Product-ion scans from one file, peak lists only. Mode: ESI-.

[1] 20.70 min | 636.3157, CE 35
576.293	100
577.296	17

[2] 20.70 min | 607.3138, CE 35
257.166	9
305.151	100
306.154	10
470.229	13
589.301	4

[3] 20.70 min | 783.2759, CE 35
437.101	12
446.106	9
477.084	11
486.089	31
486.591	9
498.606	25
507.611	100
508.112	25
559.719	11
680.728	11
702.248	51
702.750	30
703.252	10
721.771	50
722.274	34
722.774	12
731.167	11
752.749	61
753.251	36
753.751	11
761.754	28
762.255	15

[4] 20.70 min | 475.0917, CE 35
277.145	5
418.070	100
419.073	13
456.180	3

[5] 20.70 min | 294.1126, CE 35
85.029	5
95.014	4
96.960	5
113.024	13
129.019	8
157.014	10
211.134	6
233.118	9
249.149	5
251.165	5
254.107	5
264.102	9
277.144	4
285.107	100
286.108	4

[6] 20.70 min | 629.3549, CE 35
391.287	3
421.296	11
433.296	6
453.086	3
453.323	6
511.328	16
549.162	3
569.333	17
570.336	3
611.343	100
612.347	15

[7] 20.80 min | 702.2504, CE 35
284.054	14
356.075	12
365.081	8
396.058	11
405.064	47
418.081	7
427.086	39
507.118	6
559.719	51
560.220	22
560.722	3
569.115	28
588.145	14
640.745	74
641.247	34
641.748	11
671.723	100
672.224	50
672.726	11
680.728	40
681.229	18
681.730	5

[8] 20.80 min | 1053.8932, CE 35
1014.539	15
1014.872	26
1015.205	22
1019.541	14
1023.542	14
1023.876	15
1024.541	26
1024.875	39
1025.209	34
1025.544	19
1029.213	42
1029.547	74
1029.881	63
1030.215	36
1033.545	25
1033.879	32
1034.213	25
1039.217	63
1039.550	100
1039.884	85
1040.218	46
1040.552	16

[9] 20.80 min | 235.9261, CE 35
101.941	42
145.931	100

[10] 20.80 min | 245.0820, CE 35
201.092	100
202.096	14

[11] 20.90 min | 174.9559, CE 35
146.961	100

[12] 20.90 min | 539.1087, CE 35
313.239	4
362.179	4
362.234	3
363.077	37
364.079	5
364.194	4
377.092	100
378.096	14
389.092	10
391.072	21
392.075	4
405.087	5
419.103	18
431.102	25
432.105	3
433.082	31
434.086	6
460.306	6
463.093	4
493.102	47
494.106	7
521.099	4

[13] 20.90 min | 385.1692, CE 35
139.076	11
145.051	39
183.066	22
201.077	61
202.080	41
209.100	11
233.154	19
289.181	17
297.207	13
304.118	13
323.222	15
325.202	19
331.191	13
341.196	18
349.181	26
349.204	66
350.205	13
366.202	45
366.264	12
367.192	29
367.216	100
367.249	16

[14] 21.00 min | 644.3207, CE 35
584.299	100
585.301	18

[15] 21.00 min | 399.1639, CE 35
331.176	100
332.179	13

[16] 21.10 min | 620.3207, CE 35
560.299	100
561.301	18

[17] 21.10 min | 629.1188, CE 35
254.982	4
452.278	8
453.086	34
454.089	4
549.161	100
550.164	15

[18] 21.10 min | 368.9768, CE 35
168.989	100
218.986	79
288.940	3
325.202	3
351.181	3
351.216	7

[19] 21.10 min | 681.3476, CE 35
504.327	5
505.339	12
613.359	100
614.362	20
635.341	64
636.343	12

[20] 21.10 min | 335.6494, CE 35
113.024	50
124.007	22
129.019	18
157.014	16
187.134	64
199.007	12
227.201	7
255.066	20
267.196	23
273.186	24
273.222	13
275.201	24
291.159	43
291.196	47
291.233	12
307.106	17
317.138	17
317.176	54
317.212	79
318.138	11
318.215	15
327.145	100

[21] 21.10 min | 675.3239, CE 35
499.290	100
500.294	18

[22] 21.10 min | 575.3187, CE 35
381.276	5
399.179	4
399.286	100
400.290	12
557.307	19

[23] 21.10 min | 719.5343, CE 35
659.512	100
660.515	27

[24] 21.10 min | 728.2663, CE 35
284.053	26
405.063	70
418.081	19
427.086	97
569.115	49
585.734	37
586.236	44
586.741	45
588.145	20
666.760	42
667.263	56
667.767	69
668.269	37
695.145	20
697.738	69
698.239	86
698.744	100
699.246	38
706.743	33
707.245	34
707.749	38
713.157	24

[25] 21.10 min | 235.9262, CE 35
101.941	33
145.930	100
193.123	90

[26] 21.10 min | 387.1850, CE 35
193.085	6
251.126	5
306.135	4
318.908	5
319.068	4
325.238	5
327.218	5
329.176	4
329.233	70
330.237	8
341.031	4
343.191	5
351.215	27
352.219	5
355.158	8
356.162	100
357.153	53
358.158	10
359.150	5
369.169	6
369.227	16
372.049	5

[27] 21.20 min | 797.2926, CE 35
437.102	12
446.107	12
477.084	9
486.090	34
486.591	8
498.606	21
507.611	100
508.112	28
573.734	13
694.743	15
716.264	73
716.766	40
717.267	13
731.167	12
735.786	55
736.289	32
736.792	10
766.764	62
767.266	35
767.767	8
775.770	29
776.271	15

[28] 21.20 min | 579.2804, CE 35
511.291	72
512.294	14
532.260	3
533.272	100
534.276	18

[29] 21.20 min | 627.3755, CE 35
447.310	3
449.328	19
450.331	62
451.336	26
509.347	16
560.319	4
564.362	7
565.365	3
567.353	20
568.358	3
608.352	13
609.363	100
610.367	19

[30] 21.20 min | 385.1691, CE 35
325.202	9
343.212	11
355.158	100
356.161	15
367.212	3
367.249	3

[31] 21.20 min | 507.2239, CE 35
175.024	10
331.191	100
331.249	15
332.195	19
374.086	4
428.096	15
437.101	22
439.194	5
446.106	27
447.260	3
468.079	6
477.084	16
486.089	39
486.591	12
489.271	5
489.309	3
490.102	7
498.605	51
499.107	13

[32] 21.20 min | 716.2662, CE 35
284.054	14
356.075	12
365.080	8
396.058	11
405.064	43
418.081	8
427.086	39
507.119	7
569.115	28
573.734	49
574.236	23
588.145	14
654.761	79
655.263	40
655.765	12
670.114	8
685.738	100
686.240	53
686.741	15
694.744	33
695.146	14
695.245	15

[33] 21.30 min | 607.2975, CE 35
431.265	100
432.268	13
589.286	4

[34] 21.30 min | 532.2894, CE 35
197.006	5
357.132	3
357.264	5
397.048	3
439.270	6
445.131	14
448.306	6
464.301	100
465.036	4
465.137	4
465.304	27
484.237	12
485.241	4
486.284	33
487.288	8
488.113	81
489.118	30
489.246	8
504.264	5
514.282	5
515.287	4

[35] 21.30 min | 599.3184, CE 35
283.265	6
301.119	4
419.257	5
423.286	100
424.289	15
532.103	7
555.258	4
581.307	17

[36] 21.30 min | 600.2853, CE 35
283.264	9
301.120	22
302.122	9
379.194	6
397.204	8
423.286	83
424.286	22
425.127	7
425.301	8
448.307	45
464.302	6
480.277	16
496.304	26
516.294	18
519.378	7
532.255	100
533.084	17
533.259	13
555.062	9
555.259	15
556.263	15
581.306	15

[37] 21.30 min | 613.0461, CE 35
215.073	12
295.029	100
296.032	7
317.011	3
569.039	5

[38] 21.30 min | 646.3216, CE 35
430.297	4
448.307	4
452.278	63
453.282	9
469.243	4
469.281	8
470.288	24
471.259	4
471.296	29
505.317	4
528.294	5
530.312	4
532.259	19
533.262	5
549.306	11
578.264	61
579.268	13
586.300	14
589.299	17
600.246	100
601.250	18
628.310	11

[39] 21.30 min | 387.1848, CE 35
290.213	41
291.216	9
292.228	18
293.232	5
312.233	4
317.213	7
330.244	100
331.247	25
345.062	3
351.217	7
355.264	5
368.296	23
369.171	3
369.228	8
369.300	7
373.056	8
384.291	3

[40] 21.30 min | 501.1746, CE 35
217.085	18
239.093	4
261.075	100
262.078	9

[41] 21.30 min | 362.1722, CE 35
128.010	100
141.018	24
142.026	16
220.147	38
221.155	91
222.158	9
233.155	12
262.096	6
276.160	47
277.164	6
305.102	10
319.192	4
327.217	3
344.865	12
345.171	6

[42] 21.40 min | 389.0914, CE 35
195.066	7
230.095	4
231.103	4
233.118	6
245.118	8
248.105	14
263.129	50
264.132	5
289.108	17
292.095	6
307.119	100
308.122	12
309.134	7
374.068	5

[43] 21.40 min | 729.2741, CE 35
284.054	13
356.075	8
396.058	11
405.064	41
418.081	7
427.086	34
569.115	28
586.742	48
587.244	22
587.746	7
588.145	14
662.285	46
667.768	71
668.270	38
668.773	14
695.146	11
698.746	100
699.247	53
699.750	20
707.751	33
708.253	15
713.157	15

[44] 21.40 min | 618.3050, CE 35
558.283	100
559.286	19
572.299	7

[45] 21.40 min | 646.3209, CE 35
448.306	9
452.278	8
468.273	7
470.288	100
471.293	29
505.317	6
512.299	5
528.294	7
530.311	4
549.306	20
550.310	4
571.288	6
584.320	4
586.299	17
587.301	3
602.330	60
603.333	13
628.309	16

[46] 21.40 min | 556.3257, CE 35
496.304	100
497.307	19

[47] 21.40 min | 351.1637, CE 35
216.873	5
245.191	6
260.863	17
262.858	5
263.202	6
288.204	4
289.180	9
289.217	7
307.062	16
307.084	6
307.191	22
307.227	15
310.124	5
321.116	5
333.043	4
333.171	9
333.207	19
334.124	7
335.132	62
336.140	100
347.132	6
351.164	26

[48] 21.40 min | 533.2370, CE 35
465.249	100
466.252	26

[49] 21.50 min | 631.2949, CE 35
197.008	4
383.161	3
433.281	42
434.284	5
453.247	25
455.263	100
456.266	13
461.276	7
467.263	3
497.273	8
525.268	5
551.283	6
569.239	4
571.273	43
572.276	7
587.304	9
613.230	5
613.283	24
614.286	3

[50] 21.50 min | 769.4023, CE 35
593.369	100
594.373	20

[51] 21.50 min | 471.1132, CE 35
351.163	100
352.166	18

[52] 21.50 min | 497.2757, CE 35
271.228	100
272.232	27
479.265	11

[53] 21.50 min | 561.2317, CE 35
193.036	32
367.189	25
368.193	4
369.205	5
385.200	5
385.296	3
481.244	100
482.248	20
543.221	4

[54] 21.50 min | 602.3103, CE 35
283.264	5
284.267	5
285.270	4
421.263	6
425.302	25
426.305	8
523.254	32
542.288	100
543.292	21
583.323	5
584.096	5

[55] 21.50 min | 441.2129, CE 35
131.035	3
175.025	6
193.035	100
194.039	3
257.071	7
265.180	8
311.224	6
329.233	26
330.238	3
351.214	12
361.167	6
365.164	30
366.168	4
367.180	30
368.184	5
397.140	4
397.170	7
423.205	5
423.239	6
423.274	5
423.323	15

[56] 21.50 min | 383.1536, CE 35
199.941	12
253.988	11
293.987	9
294.076	98
296.071	40
303.087	20
312.121	31
313.125	100
314.127	22
315.068	28
321.243	11
338.985	16
339.072	9
339.085	12
339.125	11
339.217	13
339.253	12
339.992	13
340.099	19
365.197	13
365.233	27
365.269	10

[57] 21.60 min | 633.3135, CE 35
457.281	100
458.284	12
615.302	4

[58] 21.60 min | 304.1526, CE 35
113.024	10
121.030	4
129.019	6
157.014	7
174.956	4
259.243	8
264.147	4
273.185	4
274.142	11
295.147	100
296.150	3

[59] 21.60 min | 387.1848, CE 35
217.108	5
237.008	4
237.090	24
238.093	37
239.096	16
245.139	13
250.056	7
277.048	7
278.052	18
279.054	8
325.217	5
327.217	25
329.233	100
330.236	14
333.204	6
343.188	4
343.212	6
345.228	7
351.215	62
352.219	8
369.226	12
369.264	19

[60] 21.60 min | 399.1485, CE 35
239.128	3
283.119	16
285.171	5
301.181	6
320.186	25
327.254	5
329.233	7
330.179	4
330.237	90
331.239	21
351.215	9
352.219	100
353.220	17
355.158	16
355.190	4
380.252	4
381.145	3
381.173	15
381.228	7
381.264	11
389.207	11
389.709	5

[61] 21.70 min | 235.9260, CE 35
101.941	40
145.931	100

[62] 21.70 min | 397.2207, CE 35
329.233	50
330.237	8
351.215	100
352.219	14

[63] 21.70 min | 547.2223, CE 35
371.190	100
371.279	5
372.192	15
449.254	14
467.265	8
